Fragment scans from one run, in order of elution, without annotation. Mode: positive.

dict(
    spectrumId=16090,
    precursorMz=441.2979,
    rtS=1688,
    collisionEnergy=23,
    mz_values=[64.0315, 71.8798, 76.0132, 143.0078, 175.0337, 203.0850, 244.9427, 321.2690, 441.2977],
    intensity_values=[148, 171, 158, 148, 136, 402, 158, 156, 999]
)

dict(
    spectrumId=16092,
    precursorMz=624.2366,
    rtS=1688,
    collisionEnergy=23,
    mz_values=[207.0223, 239.0954, 295.1018, 299.0623, 368.4277, 388.4084],
    intensity_values=[635, 889, 999, 757, 687, 775]
)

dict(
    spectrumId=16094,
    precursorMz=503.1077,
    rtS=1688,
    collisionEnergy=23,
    mz_values=[63.9059, 67.0045, 149.0450, 202.0655, 235.8803, 281.0509, 299.0620, 330.0411, 359.0300, 404.4618, 415.0368, 503.1078],
    intensity_values=[193, 198, 293, 355, 182, 289, 999, 215, 446, 224, 703, 335]
)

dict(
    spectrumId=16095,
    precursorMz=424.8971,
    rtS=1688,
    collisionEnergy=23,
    mz_values=[57.9497, 112.0150, 372.9537, 410.4498],
    intensity_values=[943, 956, 999, 913]
)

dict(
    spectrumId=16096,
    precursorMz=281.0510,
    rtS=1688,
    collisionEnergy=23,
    mz_values=[111.9348, 149.8780, 150.9843, 281.0513],
    intensity_values=[460, 470, 478, 999]
)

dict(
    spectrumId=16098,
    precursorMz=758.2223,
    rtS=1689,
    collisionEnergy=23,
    mz_values=[89.9459, 128.0804, 149.0448, 153.1919, 167.0559, 221.0848, 225.0434, 239.0954, 281.0509, 295.1016, 299.0616, 300.0636, 313.1155, 326.2253, 341.0196, 344.9754, 355.0699, 359.0286, 373.0821, 415.0367, 429.0886, 485.2944, 489.0535, 502.0894, 503.1073, 504.1085, 606.3934, 758.2229],
    intensity_values=[29, 26, 40, 32, 100, 95, 83, 232, 275, 57, 999, 34, 36, 26, 87, 27, 408, 337, 38, 346, 543, 28, 26, 34, 551, 34, 29, 70]
)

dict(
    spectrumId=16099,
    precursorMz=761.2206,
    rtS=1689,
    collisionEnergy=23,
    mz_values=[98.0398, 140.9723, 174.1531, 184.0732, 185.0075, 191.1228, 191.1371, 202.0888, 281.0509, 296.9243, 299.0621, 300.0637, 301.0602, 356.0699, 357.0689, 361.0281, 416.0356, 418.0372, 430.0889, 431.0858, 432.0905, 505.1056, 506.1073],
    intensity_values=[72, 71, 78, 999, 81, 70, 74, 118, 121, 82, 263, 96, 281, 150, 141, 117, 87, 101, 135, 179, 87, 96, 137]
)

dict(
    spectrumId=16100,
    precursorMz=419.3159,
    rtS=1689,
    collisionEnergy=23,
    mz_values=[68.0253, 83.9646, 97.1054, 138.0783, 218.8048],
    intensity_values=[999, 940, 935, 948, 876]
)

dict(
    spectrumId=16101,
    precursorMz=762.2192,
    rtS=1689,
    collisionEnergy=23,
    mz_values=[80.9480, 93.9554, 133.1306, 184.0736, 300.0631, 301.0602, 351.7214, 397.2441, 397.4170, 408.0851, 457.3837, 545.6704],
    intensity_values=[514, 423, 385, 496, 718, 999, 431, 465, 457, 429, 387, 395]
)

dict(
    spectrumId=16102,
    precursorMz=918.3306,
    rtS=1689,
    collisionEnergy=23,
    mz_values=[164.1063, 167.8601, 172.1962, 268.3189, 394.9188, 396.1480, 824.2471],
    intensity_values=[894, 935, 931, 896, 939, 999, 885]
)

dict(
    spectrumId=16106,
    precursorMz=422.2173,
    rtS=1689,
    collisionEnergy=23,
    mz_values=[67.0885, 70.8801, 108.9268, 147.9698, 375.8901],
    intensity_values=[867, 884, 907, 999, 949]
)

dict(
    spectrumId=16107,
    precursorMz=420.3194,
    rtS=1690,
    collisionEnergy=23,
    mz_values=[63.8929, 70.8869, 88.9782, 235.1136, 411.9620],
    intensity_values=[999, 872, 931, 878, 858]
)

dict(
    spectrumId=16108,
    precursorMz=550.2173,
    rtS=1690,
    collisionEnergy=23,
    mz_values=[69.9165, 88.9781, 174.8612, 222.1135, 279.3507, 306.1042],
    intensity_values=[787, 999, 679, 731, 732, 817]
)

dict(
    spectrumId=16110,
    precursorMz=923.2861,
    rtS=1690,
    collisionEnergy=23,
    mz_values=[203.0850, 203.0967, 564.9998, 677.4464, 731.6281, 804.2629, 849.4296, 923.2875],
    intensity_values=[582, 104, 125, 113, 143, 138, 138, 999]
)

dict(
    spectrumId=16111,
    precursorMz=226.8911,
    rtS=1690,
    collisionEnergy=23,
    mz_values=[77.0581, 90.9765, 99.0305, 179.8232, 180.1844],
    intensity_values=[539, 999, 503, 480, 519]
)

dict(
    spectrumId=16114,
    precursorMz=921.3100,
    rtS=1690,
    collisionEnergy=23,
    mz_values=[108.9909, 177.9799, 315.0020, 325.1143, 535.5441, 659.7649, 778.0105],
    intensity_values=[790, 829, 793, 999, 834, 769, 809]
)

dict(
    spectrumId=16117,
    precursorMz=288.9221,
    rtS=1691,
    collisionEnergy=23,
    mz_values=[73.0035, 90.9766, 105.1201, 117.1412, 202.0656, 209.7801, 220.9345, 221.0251, 251.0752],
    intensity_values=[183, 999, 221, 165, 344, 187, 951, 199, 222]
)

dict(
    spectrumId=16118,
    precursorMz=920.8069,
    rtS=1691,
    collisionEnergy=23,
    mz_values=[155.8648, 225.0782, 267.0335, 325.1121, 666.3361, 871.1140],
    intensity_values=[368, 409, 528, 999, 462, 490]
)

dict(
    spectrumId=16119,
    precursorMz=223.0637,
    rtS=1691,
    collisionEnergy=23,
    mz_values=[66.0266, 82.0294, 93.0270, 114.0091, 223.0639],
    intensity_values=[114, 136, 103, 111, 999]
)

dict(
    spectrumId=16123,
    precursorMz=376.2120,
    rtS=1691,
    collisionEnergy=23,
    mz_values=[57.8268, 62.2715, 76.2476, 77.4162, 96.2727, 119.1002, 128.7496, 132.7099, 145.7658, 303.0333, 358.2644],
    intensity_values=[828, 804, 999, 825, 821, 757, 807, 805, 858, 876, 963]
)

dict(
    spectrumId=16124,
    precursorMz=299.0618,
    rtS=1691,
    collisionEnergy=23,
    mz_values=[50.2051, 81.6398, 83.5876, 85.6718, 103.8061, 151.7313, 273.6759, 299.0621],
    intensity_values=[278, 252, 315, 328, 300, 302, 290, 999]
)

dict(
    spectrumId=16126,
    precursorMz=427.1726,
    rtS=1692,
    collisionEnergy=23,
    mz_values=[175.0680, 197.8879, 267.8215, 323.0066, 360.7013, 427.1724],
    intensity_values=[126, 141, 112, 117, 120, 999]
)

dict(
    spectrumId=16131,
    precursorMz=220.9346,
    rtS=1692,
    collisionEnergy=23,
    mz_values=[52.6882, 60.1356, 90.9768, 168.6635, 189.6801, 202.0889],
    intensity_values=[266, 278, 999, 268, 239, 496]
)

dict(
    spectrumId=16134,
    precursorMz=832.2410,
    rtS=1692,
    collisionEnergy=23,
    mz_values=[151.8435, 170.1757, 221.0845, 225.0440, 239.0947, 281.0510, 299.0623, 355.0699, 415.0380, 429.0889, 467.4164, 489.0569, 503.1076, 580.4904, 600.9458, 686.4397, 693.4142, 714.5469, 798.4551],
    intensity_values=[59, 66, 141, 55, 116, 128, 349, 999, 141, 220, 63, 76, 69, 69, 56, 74, 62, 62, 60]
)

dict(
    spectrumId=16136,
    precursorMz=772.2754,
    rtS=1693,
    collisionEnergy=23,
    mz_values=[88.9781, 139.9991, 221.0858, 295.1044, 369.1209],
    intensity_values=[729, 695, 905, 999, 829]
)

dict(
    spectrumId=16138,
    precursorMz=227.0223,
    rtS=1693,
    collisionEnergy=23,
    mz_values=[74.0298, 77.0584, 88.0412, 90.9766, 108.9027],
    intensity_values=[904, 830, 980, 999, 898]
)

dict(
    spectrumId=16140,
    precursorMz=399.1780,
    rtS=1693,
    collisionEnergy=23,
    mz_values=[76.0292, 118.9506, 255.1189, 399.1776],
    intensity_values=[18, 16, 16, 999]
)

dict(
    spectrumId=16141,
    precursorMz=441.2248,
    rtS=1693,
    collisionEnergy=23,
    mz_values=[69.9398, 70.0643, 71.9813, 123.1180, 185.0791, 305.6892, 436.1912, 441.2246],
    intensity_values=[33, 38, 32, 33, 33, 36, 32, 999]
)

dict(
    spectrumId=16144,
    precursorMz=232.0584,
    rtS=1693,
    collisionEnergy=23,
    mz_values=[73.0640, 93.8970, 110.8771, 120.0704, 130.8392, 175.1387, 232.0586],
    intensity_values=[121, 91, 93, 140, 111, 119, 999]
)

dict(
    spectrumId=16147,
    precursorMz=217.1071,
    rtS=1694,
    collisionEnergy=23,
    mz_values=[123.8414, 123.8477, 155.0704, 217.1067],
    intensity_values=[172, 149, 226, 999]
)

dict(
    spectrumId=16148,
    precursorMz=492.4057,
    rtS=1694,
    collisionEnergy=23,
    mz_values=[55.4668, 56.3671, 57.3675, 61.7605, 63.5604, 76.4329, 77.2444, 80.4763, 91.7117, 108.4120, 113.0952, 124.2994, 164.6639, 308.5331, 401.2459],
    intensity_values=[892, 947, 766, 795, 740, 811, 800, 799, 769, 962, 895, 999, 873, 822, 776]
)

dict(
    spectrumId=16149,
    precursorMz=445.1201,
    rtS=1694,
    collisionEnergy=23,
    mz_values=[54.0822, 65.9328, 89.1023, 154.8884, 188.9242, 294.1749, 359.0288, 414.3250],
    intensity_values=[500, 473, 479, 464, 559, 513, 999, 586]
)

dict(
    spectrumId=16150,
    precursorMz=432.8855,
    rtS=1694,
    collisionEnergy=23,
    mz_values=[82.0423, 102.9165, 137.0866, 208.1211, 217.9867, 414.2334],
    intensity_values=[999, 972, 910, 855, 966, 933]
)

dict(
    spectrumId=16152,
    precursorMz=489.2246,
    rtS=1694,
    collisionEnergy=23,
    mz_values=[300.2778, 351.1716, 418.9965, 470.3754, 489.2253],
    intensity_values=[77, 76, 114, 77, 999]
)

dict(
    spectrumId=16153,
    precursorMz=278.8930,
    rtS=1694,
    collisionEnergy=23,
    mz_values=[50.9885, 203.0853, 269.9471],
    intensity_values=[197, 999, 221]
)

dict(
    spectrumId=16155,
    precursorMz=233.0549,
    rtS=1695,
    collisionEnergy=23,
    mz_values=[56.0643, 88.9780, 103.0675, 112.0044, 127.8896, 233.0539],
    intensity_values=[128, 249, 137, 116, 138, 999]
)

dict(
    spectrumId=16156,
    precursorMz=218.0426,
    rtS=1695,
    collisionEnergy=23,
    mz_values=[122.9039, 156.0739, 218.0425],
    intensity_values=[208, 193, 999]
)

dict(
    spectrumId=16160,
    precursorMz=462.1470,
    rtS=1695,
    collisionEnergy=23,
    mz_values=[51.2802, 67.6730, 145.2713, 250.3356, 292.1296],
    intensity_values=[928, 890, 783, 999, 858]
)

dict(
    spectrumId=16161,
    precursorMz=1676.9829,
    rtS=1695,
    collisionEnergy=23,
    mz_values=[173.0557, 305.5602, 306.4653, 617.5734, 805.6273, 1004.5298, 1128.2393, 1150.3480, 1675.1545],
    intensity_values=[753, 764, 999, 955, 830, 869, 973, 971, 915]
)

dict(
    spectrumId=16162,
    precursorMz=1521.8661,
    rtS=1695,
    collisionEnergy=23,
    mz_values=[161.5313, 200.1157, 267.0285, 555.3872, 561.9773, 925.5781, 1514.6191],
    intensity_values=[682, 858, 676, 800, 999, 690, 812]
)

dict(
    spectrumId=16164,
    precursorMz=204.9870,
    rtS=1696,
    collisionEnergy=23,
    mz_values=[53.9952, 88.9781, 124.0665, 128.0069, 204.9874],
    intensity_values=[116, 144, 94, 91, 999]
)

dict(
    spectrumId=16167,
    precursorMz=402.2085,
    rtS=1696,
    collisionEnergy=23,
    mz_values=[53.9239, 204.0272, 286.7778, 367.1880, 368.6661],
    intensity_values=[747, 999, 719, 769, 707]
)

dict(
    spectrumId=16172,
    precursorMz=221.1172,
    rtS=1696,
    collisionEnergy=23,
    mz_values=[54.3204, 60.4022, 61.2465, 75.1909, 81.1747, 81.8394, 90.9767, 96.1451, 106.3015, 221.1170],
    intensity_values=[112, 102, 96, 87, 95, 90, 470, 90, 103, 999]
)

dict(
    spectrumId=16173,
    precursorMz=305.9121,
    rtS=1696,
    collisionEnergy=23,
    mz_values=[82.4419, 90.6388, 126.9714, 143.7320, 158.6145, 182.6795, 200.7193, 251.5440],
    intensity_values=[817, 856, 766, 804, 999, 799, 834, 887]
)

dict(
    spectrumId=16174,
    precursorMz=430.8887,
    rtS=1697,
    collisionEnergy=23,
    mz_values=[64.8962, 149.8538, 214.2265, 343.0161, 360.0278, 361.0269],
    intensity_values=[228, 242, 279, 407, 351, 999]
)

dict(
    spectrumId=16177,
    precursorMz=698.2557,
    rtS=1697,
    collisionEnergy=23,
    mz_values=[75.1017, 160.0387, 221.0852, 239.0953, 295.1037, 331.7172, 369.1218, 505.3990],
    intensity_values=[259, 260, 444, 655, 999, 260, 998, 270]
)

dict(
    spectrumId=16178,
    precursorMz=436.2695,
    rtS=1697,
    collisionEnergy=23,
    mz_values=[53.1450, 61.1944, 66.5010, 98.7990, 102.0384, 112.0170, 200.3551, 229.4924],
    intensity_values=[999, 815, 756, 814, 809, 800, 859, 846]
)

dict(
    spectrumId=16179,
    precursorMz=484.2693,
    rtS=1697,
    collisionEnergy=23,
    mz_values=[62.0800, 287.2073, 458.6722, 484.2756],
    intensity_values=[507, 470, 547, 999]
)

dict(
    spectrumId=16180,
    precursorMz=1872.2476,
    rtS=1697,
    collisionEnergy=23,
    mz_values=[285.8597, 324.3268, 810.6652, 999.8143, 1640.4735],
    intensity_values=[796, 750, 851, 999, 814]
)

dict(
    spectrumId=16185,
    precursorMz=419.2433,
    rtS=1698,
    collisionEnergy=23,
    mz_values=[108.9360, 178.8815, 350.8926, 363.3111],
    intensity_values=[724, 630, 999, 712]
)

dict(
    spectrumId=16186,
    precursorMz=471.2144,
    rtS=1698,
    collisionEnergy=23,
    mz_values=[88.0017, 100.9270, 128.8999, 183.1968, 382.4449, 471.2147],
    intensity_values=[302, 326, 313, 366, 316, 999]
)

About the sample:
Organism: Homo sapiens
Mass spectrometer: Thermo Orbitrap Exploris 240
Study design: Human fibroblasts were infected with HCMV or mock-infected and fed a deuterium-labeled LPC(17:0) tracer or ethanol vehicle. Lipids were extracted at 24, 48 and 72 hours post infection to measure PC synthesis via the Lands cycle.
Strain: HFF-hTERT fibroblasts
Material: cultured fibroblast cells
Treatment: mock infection
Time: 24 hours post infection
This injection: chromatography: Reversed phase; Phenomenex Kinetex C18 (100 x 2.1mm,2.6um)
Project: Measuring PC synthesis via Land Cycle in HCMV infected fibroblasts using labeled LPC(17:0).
